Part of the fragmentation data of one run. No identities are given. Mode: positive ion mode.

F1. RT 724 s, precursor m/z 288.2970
68.0527 : 4
70.0706 : 23
85.1052 : 4
88.0798 : 100
102.0953 : 26
102.1148 : 5
106.0898 : 53
107.0953 : 8
111.1261 : 6
114.0935 : 7
119.0874 : 4
122.0794 : 10
122.9510 : 4
137.1107 : 6
146.0888 : 9
146.1140 : 5
150.0615 : 4
165.0790 : 4
166.1070 : 4
172.0943 : 4
175.0947 : 4
185.0587 : 4
187.0858 : 5
193.0702 : 10
199.1038 : 8
203.0072 : 4
212.9799 : 4
224.0459 : 8
226.2554 : 7
226.9112 : 4
248.9824 : 4
270.2881 : 14
271.3015 : 4
271.9636 : 5
277.1034 : 4
286.2885 : 8

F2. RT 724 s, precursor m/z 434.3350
91.0573 : 9
105.0752 : 10
114.9734 : 8
121.9830 : 9
123.1182 : 7
133.0798 : 10
138.9958 : 9
141.9827 : 6
146.0971 : 6
148.0676 : 7
162.9399 : 6
179.0525 : 7
183.0553 : 8
203.0299 : 10
206.1622 : 7
207.1087 : 9
224.9681 : 12
236.0148 : 6
236.2093 : 11
252.9512 : 12
255.9820 : 8
291.0219 : 7
297.0706 : 11
303.2147 : 6
306.9954 : 14
321.0193 : 7
327.9675 : 11
328.9807 : 11
350.0909 : 12
352.1082 : 13
360.3036 : 10
376.0764 : 7
378.0728 : 11
389.3285 : 6
392.1115 : 100
393.0879 : 7

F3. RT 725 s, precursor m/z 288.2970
68.0529 : 11
70.0692 : 45
70.0983 : 7
80.0505 : 6
80.9883 : 4
85.1079 : 16
86.0654 : 5
88.0796 : 100
93.9516 : 5
102.0960 : 20
106.0904 : 88
133.0206 : 5
140.9521 : 13
146.0609 : 4
156.1473 : 4
178.9695 : 4
180.0189 : 8
182.9524 : 5
195.0090 : 5
195.0938 : 4
205.0241 : 8
206.0149 : 5
206.9989 : 7
222.9440 : 6
237.1210 : 4
240.9516 : 4
242.2612 : 9
248.9905 : 4
249.0072 : 4
250.9794 : 12
252.9565 : 11
263.2137 : 4
270.2866 : 14
271.2816 : 4
286.0055 : 4
288.2980 : 76

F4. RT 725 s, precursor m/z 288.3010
70.0712 : 74
71.0699 : 5
71.0898 : 5
77.0470 : 7
85.0959 : 6
85.1026 : 8
88.0800 : 100
89.0896 : 5
102.0954 : 16
102.1024 : 5
106.0920 : 88
107.0946 : 11
109.0721 : 5
135.0802 : 5
154.0386 : 9
176.9688 : 6
179.0070 : 11
182.0143 : 5
191.1089 : 7
192.9844 : 5
203.0105 : 6
205.0247 : 17
205.9464 : 5
218.9500 : 11
222.9444 : 5
226.2539 : 5
245.2711 : 9
248.9940 : 37
250.9717 : 18
250.9945 : 5
255.1050 : 6
262.0743 : 6
270.2897 : 17
271.3000 : 5
272.2867 : 5
288.3029 : 44

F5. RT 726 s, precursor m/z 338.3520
59.9999 : 9
67.0444 : 8
67.0553 : 23
69.0754 : 41
71.0889 : 17
77.0416 : 17
79.0559 : 28
81.0737 : 32
83.0892 : 63
86.0639 : 10
86.0989 : 8
91.0566 : 23
93.0733 : 100
94.0750 : 16
95.0897 : 53
96.0900 : 20
97.0676 : 41
97.1036 : 51
100.0808 : 36
107.0890 : 66
109.1082 : 10
111.0848 : 37
111.1215 : 26
121.1066 : 19
125.0964 : 11
135.1210 : 18
139.1129 : 14
142.1605 : 19
153.1275 : 9
171.1193 : 8
248.9862 : 9
269.2784 : 7
282.1390 : 7
284.2001 : 8
296.3082 : 18
324.1674 : 16

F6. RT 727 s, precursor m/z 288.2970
62.0631 : 8
70.0686 : 65
71.0672 : 6
71.0745 : 8
71.0907 : 13
82.0557 : 8
87.0652 : 8
88.0790 : 98
89.0840 : 17
91.0544 : 9
102.0951 : 21
106.0904 : 100
107.0924 : 13
109.0638 : 6
121.1066 : 6
121.9200 : 8
137.1088 : 6
145.0158 : 9
148.0560 : 7
158.9687 : 6
163.1268 : 10
178.9730 : 16
178.9993 : 6
188.9972 : 6
192.9885 : 6
205.0150 : 8
205.0357 : 12
228.2551 : 6
244.2775 : 8
248.1259 : 8
250.9671 : 22
250.9791 : 21
250.9913 : 6
252.9531 : 6
270.2849 : 30
271.2888 : 26

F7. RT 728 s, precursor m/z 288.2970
68.0520 : 10
70.0699 : 40
71.0875 : 30
72.0932 : 7
85.1072 : 13
88.0800 : 91
89.0826 : 12
96.0875 : 7
102.0971 : 29
106.0906 : 100
106.1197 : 19
107.0958 : 6
119.0911 : 6
137.1134 : 16
139.9578 : 6
151.0782 : 6
160.1183 : 6
178.9686 : 6
179.0056 : 6
180.0263 : 6
194.9721 : 7
195.9969 : 6
203.0051 : 15
206.0208 : 6
207.0246 : 7
222.9423 : 7
228.1012 : 9
247.0208 : 6
248.9918 : 31
251.9754 : 12
266.9993 : 6
268.9931 : 9
270.2882 : 11
271.2782 : 6
271.2931 : 6
288.2980 : 87

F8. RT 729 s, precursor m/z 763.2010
73.0506 : 1
147.0703 : 4
148.0711 : 2
149.0509 : 2
149.0721 : 1
151.0458 : 1
208.0423 : 1
209.0378 : 1
217.8989 : 1
221.0939 : 3
222.0949 : 1
223.0913 : 2
267.0115 : 1
268.0166 : 1
269.0051 : 1
281.0573 : 4
282.0601 : 4
283.0568 : 9
284.0599 : 3
285.0530 : 1
301.0680 : 1
326.9767 : 1
326.9972 : 1
327.9833 : 1
328.9748 : 2
329.9726 : 1
341.0285 : 1
342.0286 : 2
343.0225 : 4
344.0273 : 2
345.0187 : 2
357.0778 : 1
359.0742 : 1
417.0549 : 1
419.0490 : 1
763.1957 : 100

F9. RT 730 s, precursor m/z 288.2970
70.0549 : 5
70.0694 : 23
71.0685 : 10
71.0846 : 7
85.1053 : 12
86.1093 : 9
88.0810 : 100
89.8948 : 4
91.0585 : 4
102.0964 : 31
106.0893 : 48
107.0926 : 12
108.0733 : 4
129.0743 : 4
134.9922 : 11
135.0945 : 6
136.1019 : 8
137.1110 : 12
141.0769 : 4
142.0817 : 4
151.1734 : 6
156.9683 : 8
157.0964 : 4
163.1265 : 7
167.0813 : 4
174.0839 : 6
205.0247 : 9
209.9299 : 5
213.1399 : 4
222.9441 : 8
244.2699 : 7
248.9974 : 12
250.9747 : 10
270.2891 : 26
271.2961 : 4
288.3006 : 43

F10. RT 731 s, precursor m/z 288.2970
70.0709 : 20
88.0799 : 100
105.0698 : 3
106.0926 : 47
108.0701 : 4
129.0799 : 6
130.0670 : 3
135.0946 : 5
136.1046 : 9
137.1131 : 8
138.1163 : 3
150.1229 : 5
192.9916 : 6
205.0222 : 5
227.2492 : 5
249.0063 : 18
250.9823 : 6
252.9627 : 3
255.9517 : 5
264.7229 : 4
270.2851 : 18
288.2948 : 46

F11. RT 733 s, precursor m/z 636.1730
635.1672 : 100
635.5574 : 1
636.1673 : 60

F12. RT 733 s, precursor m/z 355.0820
61.0138 : 35
71.0373 : 9
73.0410 : 14
73.0521 : 22
74.0501 : 14
75.0303 : 12
77.0068 : 16
83.0898 : 15
85.0513 : 45
86.0514 : 14
87.0273 : 12
97.0497 : 42
99.0667 : 31
101.0435 : 15
102.1015 : 10
125.0767 : 9
127.0973 : 13
129.0828 : 13
133.0660 : 9
141.1045 : 9
198.1796 : 29
215.1886 : 12
250.9740 : 100
251.0691 : 10
251.9840 : 9
252.9553 : 15
253.9414 : 17
254.9478 : 8
267.0081 : 51
268.0046 : 18
269.0010 : 21
272.7037 : 9
277.9031 : 11
284.1584 : 9
324.9961 : 16
326.9748 : 11

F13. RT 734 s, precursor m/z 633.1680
269.0054 : 1
633.1641 : 100

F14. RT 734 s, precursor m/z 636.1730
634.1509 : 3
636.1656 : 100

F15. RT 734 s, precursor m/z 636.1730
230.1027 : 1
327.9780 : 1
401.0074 : 2
603.3390 : 1
636.1671 : 100

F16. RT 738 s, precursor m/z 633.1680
79.0587 : 1
93.0765 : 1
97.1050 : 1
109.1025 : 1
112.0728 : 1
124.1228 : 1
125.1337 : 1
136.1117 : 1
149.1054 : 1
160.0898 : 1
173.1304 : 1
177.1292 : 1
221.1731 : 1
223.0676 : 1
253.1680 : 1
264.2714 : 1
281.2212 : 1
285.0469 : 1
295.2314 : 1
299.2611 : 1
319.2659 : 1
323.3037 : 1
326.1238 : 1
357.7153 : 1
376.0706 : 1
388.7310 : 1
402.9972 : 1
418.1398 : 1
462.1068 : 1
466.1248 : 1
513.1387 : 1
589.4429 : 1
590.4486 : 1
617.4153 : 1
617.5999 : 2
633.1691 : 100

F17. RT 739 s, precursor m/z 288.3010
70.0688 : 96
71.0910 : 9
88.0783 : 100
91.0582 : 7
102.0950 : 31
104.0768 : 7
106.0911 : 78
107.0947 : 33
124.0978 : 16
130.0727 : 6
133.0238 : 9
134.0799 : 8
135.1792 : 6
140.0539 : 7
143.0728 : 7
151.1330 : 6
172.1218 : 7
173.0752 : 8
173.0857 : 5
176.9919 : 9
178.9917 : 9
186.1004 : 5
192.9913 : 10
205.0218 : 29
223.0370 : 7
238.9413 : 5
244.2649 : 9
245.2662 : 12
249.0005 : 38
250.0068 : 10
250.9772 : 18
253.9491 : 6
268.9895 : 9
270.2966 : 32
274.2299 : 17
288.3015 : 91

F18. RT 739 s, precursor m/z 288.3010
57.0764 : 5
70.0692 : 25
71.0904 : 6
81.0730 : 4
85.1079 : 3
88.0793 : 88
89.0092 : 4
91.0592 : 10
95.0885 : 4
106.0897 : 100
115.0229 : 5
149.0881 : 4
149.1162 : 4
176.9914 : 4
178.9719 : 11
179.0054 : 12
191.1019 : 4
192.9885 : 5
203.0047 : 5
205.0290 : 11
207.0042 : 4
210.9972 : 3
211.0115 : 3
220.9615 : 5
222.9389 : 5
226.2592 : 5
228.1543 : 5
238.9486 : 4
244.2536 : 11
248.9930 : 17
250.9762 : 19
252.9644 : 7
268.0095 : 4
270.2867 : 23
270.9570 : 4
271.2855 : 5

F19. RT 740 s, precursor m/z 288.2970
70.0683 : 41
71.0903 : 6
88.0791 : 100
89.0803 : 10
94.0731 : 4
102.0982 : 13
106.0903 : 80
107.0922 : 5
121.0384 : 4
122.1103 : 4
153.0783 : 3
193.0892 : 3
205.0187 : 10
222.9394 : 11
224.1033 : 3
225.0234 : 4
247.0256 : 5
248.9957 : 32
250.9755 : 6
267.0172 : 3
270.2764 : 4
270.2956 : 12
288.2996 : 40

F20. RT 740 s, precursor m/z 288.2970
70.0703 : 32
71.0753 : 6
85.1045 : 5
86.0672 : 4
88.0791 : 100
89.0822 : 5
99.0295 : 4
102.0955 : 8
104.0716 : 9
104.1025 : 4
106.0908 : 47
107.0863 : 5
107.9904 : 3
108.0785 : 3
124.0942 : 6
124.1065 : 7
128.0615 : 4
149.1136 : 4
180.0115 : 5
181.8567 : 4
204.0539 : 3
205.0270 : 18
224.9185 : 3
224.9686 : 3
226.2596 : 16
230.7343 : 3
248.9945 : 26
250.9794 : 9
252.9724 : 3
270.2954 : 17
288.2981 : 47

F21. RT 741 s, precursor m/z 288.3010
70.0675 : 31
71.0713 : 6
79.0570 : 6
88.0803 : 74
102.0939 : 15
106.0899 : 100
107.0928 : 5
133.1062 : 4
140.9558 : 3
158.9683 : 4
178.9696 : 5
179.9886 : 4
192.9880 : 6
198.9339 : 8
203.0084 : 12
204.0783 : 4
205.0136 : 4
205.0323 : 4
206.0310 : 5
207.0155 : 6
222.9999 : 3
225.0128 : 3
243.1072 : 9
245.2829 : 3
247.0929 : 4
248.9966 : 27
250.9812 : 11
270.2877 : 8
288.2986 : 77

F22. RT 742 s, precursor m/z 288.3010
70.0690 : 79
71.0912 : 10
72.0915 : 6
77.0428 : 5
85.1042 : 23
86.0672 : 5
86.1059 : 5
88.0801 : 89
93.0507 : 7
102.0981 : 12
106.0892 : 100
108.0857 : 5
145.0110 : 6
145.1021 : 11
150.0792 : 8
178.9714 : 21
179.0067 : 15
180.9837 : 5
203.0113 : 18
204.0943 : 8
205.0232 : 18
205.0359 : 5
206.0254 : 6
220.9636 : 27
223.0379 : 10
226.2605 : 13
227.2545 : 12
242.1161 : 6
244.2693 : 6
248.9951 : 27
250.0007 : 15
250.9758 : 18
252.9668 : 8
270.2855 : 50
271.2911 : 14
288.3004 : 94

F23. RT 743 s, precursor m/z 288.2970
70.0694 : 58
71.0704 : 6
72.0915 : 8
84.0471 : 4
85.1047 : 13
86.0631 : 13
88.0799 : 100
89.0812 : 5
102.0967 : 30
103.0537 : 5
106.0914 : 60
107.0958 : 13
135.0321 : 4
143.0631 : 5
157.9621 : 16
158.0713 : 4
159.1111 : 6
170.1045 : 10
178.9731 : 13
179.0185 : 5
180.0120 : 8
196.9768 : 4
205.0232 : 21
206.0217 : 4
220.9623 : 4
222.0106 : 4
232.1397 : 5
244.1146 : 4
247.0167 : 9
249.0001 : 18
249.9948 : 10
250.9801 : 40
252.9573 : 8
270.2811 : 18
271.2979 : 14
288.3001 : 32

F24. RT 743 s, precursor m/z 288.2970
55.0560 : 5
57.0767 : 4
70.0688 : 53
71.0888 : 33
88.0803 : 100
91.0550 : 3
95.0848 : 3
100.0793 : 7
102.0968 : 15
105.0782 : 3
106.0905 : 48
107.0926 : 11
118.0708 : 7
124.0911 : 3
133.0199 : 10
141.9824 : 4
142.0824 : 3
148.0906 : 4
179.9680 : 4
181.0058 : 3
187.0180 : 5
192.9771 : 3
193.9932 : 6
195.0006 : 7
199.0996 : 4
205.0158 : 16
206.0219 : 9
211.0107 : 9
224.9448 : 3
246.2337 : 3
248.9966 : 42
250.0099 : 6
251.0957 : 4
252.2832 : 9
255.0979 : 3
270.2921 : 16

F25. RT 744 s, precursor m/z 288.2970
70.0700 : 60
71.0897 : 16
85.1023 : 5
86.0613 : 4
88.0796 : 100
102.0974 : 29
106.0901 : 95
107.0929 : 4
108.0700 : 7
124.0908 : 5
126.0017 : 4
134.9993 : 6
148.0851 : 10
150.0690 : 5
151.0832 : 4
155.0655 : 4
156.9698 : 4
178.9680 : 32
180.0110 : 4
188.9876 : 4
191.0620 : 8
191.1006 : 4
193.9794 : 4
203.0477 : 5
205.0210 : 16
222.9475 : 4
233.1034 : 9
248.9931 : 35
249.9961 : 5
250.9731 : 8
250.9828 : 7
250.9951 : 11
251.0842 : 4
270.2910 : 16
271.2914 : 4
288.2992 : 61

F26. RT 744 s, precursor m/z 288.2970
70.0698 : 43
71.0675 : 4
80.0264 : 4
85.1050 : 4
86.0659 : 7
88.0794 : 100
89.0847 : 4
91.0620 : 8
95.0753 : 4
97.0511 : 4
102.0940 : 10
103.0991 : 4
106.0922 : 76
119.0913 : 5
124.0885 : 4
161.1122 : 4
176.9867 : 8
179.0079 : 10
203.0057 : 8
205.0186 : 39
207.0034 : 11
222.9495 : 10
226.9205 : 4
244.2710 : 6
244.2837 : 4
245.2690 : 4
248.9962 : 34
250.9790 : 15
250.9966 : 8
252.9577 : 16
253.8848 : 5
270.2823 : 9
270.3013 : 18
271.3162 : 4
274.1668 : 5
288.2999 : 53

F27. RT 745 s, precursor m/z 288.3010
57.0733 : 12
69.0729 : 7
70.0671 : 19
71.0683 : 4
75.0681 : 3
85.1063 : 14
88.0788 : 100
89.0844 : 20
102.0920 : 9
103.1043 : 4
106.0911 : 45
107.0935 : 3
115.8840 : 3
121.1070 : 5
122.0649 : 4
148.0940 : 5
175.0061 : 4
177.9974 : 3
178.9673 : 3
182.0162 : 5
203.0064 : 8
205.0235 : 14
207.0021 : 12
207.1168 : 3
227.2166 : 4
240.9576 : 3
244.2709 : 10
248.9975 : 50
250.9801 : 34
252.9554 : 5
267.0087 : 5
288.2999 : 40

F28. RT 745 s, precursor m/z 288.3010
68.0463 : 15
70.0670 : 31
78.9916 : 3
85.0996 : 3
85.1060 : 4
86.0657 : 3
88.0791 : 100
102.0947 : 20
103.0959 : 4
106.0622 : 5
106.0912 : 52
122.9400 : 3
123.1005 : 4
135.0316 : 4
140.9760 : 5
151.0527 : 3
177.0919 : 3
178.9755 : 3
179.0084 : 5
179.0179 : 6
192.9828 : 7
195.0024 : 5
203.0076 : 4
203.0365 : 4
205.0244 : 10
206.9957 : 7
222.9516 : 9
224.0424 : 3
248.9979 : 22
249.0119 : 9
249.9967 : 4
250.9741 : 9
252.9474 : 3
268.0026 : 3
271.2949 : 7
288.3014 : 17

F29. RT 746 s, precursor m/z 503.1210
73.0499 : 7
131.0343 : 3
147.0721 : 65
148.0712 : 20
149.0505 : 32
149.1156 : 3
150.0499 : 5
151.0505 : 5
193.1875 : 6
207.0485 : 5
221.0917 : 11
240.2410 : 5
242.2470 : 3
245.0736 : 7
248.9983 : 16
250.0000 : 6
252.9652 : 4
265.0306 : 45
266.0295 : 13
281.0599 : 100
282.0468 : 3
282.0614 : 11
283.0558 : 28
300.0735 : 5
321.1653 : 6
325.0070 : 3
326.9733 : 32
327.9738 : 20
328.9717 : 8
341.0269 : 7
342.0230 : 3
343.0348 : 3
384.9700 : 4
422.1527 : 6
458.2100 : 4
487.5363 : 8

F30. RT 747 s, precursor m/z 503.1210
73.0500 : 18
91.0585 : 3
134.0039 : 3
147.0718 : 64
148.0692 : 4
149.0498 : 33
205.0580 : 4
207.0366 : 6
209.0202 : 4
240.2438 : 3
248.9989 : 9
250.0062 : 3
265.0257 : 37
266.0281 : 8
267.0289 : 4
281.0602 : 100
282.0610 : 27
283.0576 : 7
299.0691 : 4
321.1700 : 4
326.9738 : 48
327.9718 : 14
328.9628 : 3
330.1470 : 6
356.1571 : 4
400.9977 : 6
404.2021 : 4
467.3709 : 3

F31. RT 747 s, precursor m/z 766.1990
281.0629 : 2
764.1933 : 3
766.1954 : 100

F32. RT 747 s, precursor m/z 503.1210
73.0513 : 14
131.0394 : 4
147.0691 : 46
148.0704 : 10
149.0502 : 33
149.0734 : 3
207.0665 : 9
221.0909 : 8
222.0854 : 5
248.9938 : 28
250.0018 : 3
250.9879 : 7
265.0254 : 36
280.0524 : 4
281.0592 : 100
282.0612 : 18
283.0546 : 16
285.0228 : 4
299.0643 : 10
321.1739 : 5
326.9780 : 55
327.9779 : 8
328.9620 : 5
341.0301 : 4
485.2638 : 3

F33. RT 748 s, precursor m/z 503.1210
73.0518 : 15
147.0709 : 56
148.0714 : 6
149.0501 : 32
149.0707 : 5
151.0496 : 4
192.0068 : 3
207.0404 : 7
221.0939 : 4
249.0002 : 13
265.0270 : 39
266.0338 : 15
267.0041 : 4
267.0212 : 5
281.0593 : 100
282.0584 : 26
283.0615 : 15
299.0746 : 5
324.9972 : 8
326.9769 : 35
327.9792 : 13
328.9685 : 10
352.2712 : 3
382.9748 : 4
402.2470 : 4

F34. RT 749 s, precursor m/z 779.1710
69.0338 : 5
83.0509 : 6
95.0909 : 4
116.0748 : 4
121.1078 : 7
171.1146 : 4
194.1564 : 4
199.0583 : 4
225.1162 : 5
260.0739 : 4
281.0912 : 4
333.0284 : 4
335.1837 : 4
337.3150 : 5
338.2374 : 4
355.8558 : 5
371.1683 : 9
381.1799 : 4
385.1898 : 8
386.2213 : 4
456.3703 : 4
467.2378 : 9
503.2818 : 5
507.3507 : 4
559.9251 : 4
642.9529 : 4
659.4856 : 10
659.9462 : 4
720.6826 : 4
743.4581 : 5
744.5788 : 5
777.5694 : 10
779.1732 : 100

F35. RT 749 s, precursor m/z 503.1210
73.0523 : 12
147.0710 : 62
148.0713 : 7
148.0828 : 3
149.0494 : 36
150.0504 : 10
151.0494 : 4
221.0896 : 16
222.0934 : 4
248.9912 : 8
249.9965 : 8
250.9840 : 4
265.0276 : 45
266.0323 : 11
267.0274 : 13
281.0596 : 100
282.0601 : 22
283.0555 : 8
299.0807 : 3
324.9980 : 4
325.9923 : 4
326.9738 : 23
327.9731 : 15
328.9734 : 11
349.1353 : 3
355.1650 : 3
384.9621 : 5
399.0144 : 3
460.9519 : 5
461.9609 : 4
485.2663 : 4

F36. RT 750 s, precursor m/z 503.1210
73.0523 : 9
147.0712 : 36
148.0681 : 6
149.0509 : 35
149.1338 : 3
150.0534 : 4
233.0451 : 3
249.0009 : 12
265.0286 : 41
266.0292 : 7
281.0591 : 100
282.0610 : 23
283.0563 : 9
299.0797 : 4
300.0723 : 4
326.9753 : 38
327.9731 : 5
328.9749 : 9

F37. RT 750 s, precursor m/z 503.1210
73.0517 : 11
131.0398 : 5
147.0711 : 46
148.0722 : 7
149.0502 : 22
150.0522 : 3
221.0930 : 6
248.9957 : 15
265.0287 : 37
266.0237 : 4
267.0247 : 5
268.9709 : 4
281.0581 : 100
281.0924 : 6
282.0604 : 32
283.0541 : 16
299.0707 : 9
321.1634 : 3
326.9749 : 37
327.9697 : 6
327.9963 : 4
328.9841 : 6
420.8222 : 3
462.9580 : 4

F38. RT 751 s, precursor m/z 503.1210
73.0503 : 9
131.0406 : 3
147.0711 : 57
148.0735 : 9
149.0514 : 37
207.0423 : 5
221.0951 : 8
223.0983 : 6
248.9906 : 20
250.9905 : 7
265.0287 : 39
266.0288 : 8
267.0240 : 8
281.0609 : 100
282.0649 : 18
283.0597 : 16
284.0622 : 4
325.0002 : 4
326.9740 : 42
327.9819 : 11
328.9636 : 6
341.0287 : 4

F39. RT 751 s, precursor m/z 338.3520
83.0903 : 4
88.0801 : 15
102.0953 : 9
116.1113 : 4
256.2720 : 100
257.2746 : 16

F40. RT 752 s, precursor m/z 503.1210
73.0503 : 13
147.0702 : 70
148.0726 : 10
149.0499 : 34
149.0704 : 4
221.0943 : 11
248.9953 : 16
249.0130 : 4
250.9718 : 5
265.0265 : 40
266.0316 : 14
267.0017 : 4
267.0367 : 4
281.0600 : 100
282.0603 : 24
283.0550 : 9
311.3024 : 5
325.0017 : 3
326.0032 : 5
326.9772 : 40
327.9771 : 12
328.9745 : 8
329.9675 : 3
341.0263 : 7
384.9714 : 3
461.3328 : 3
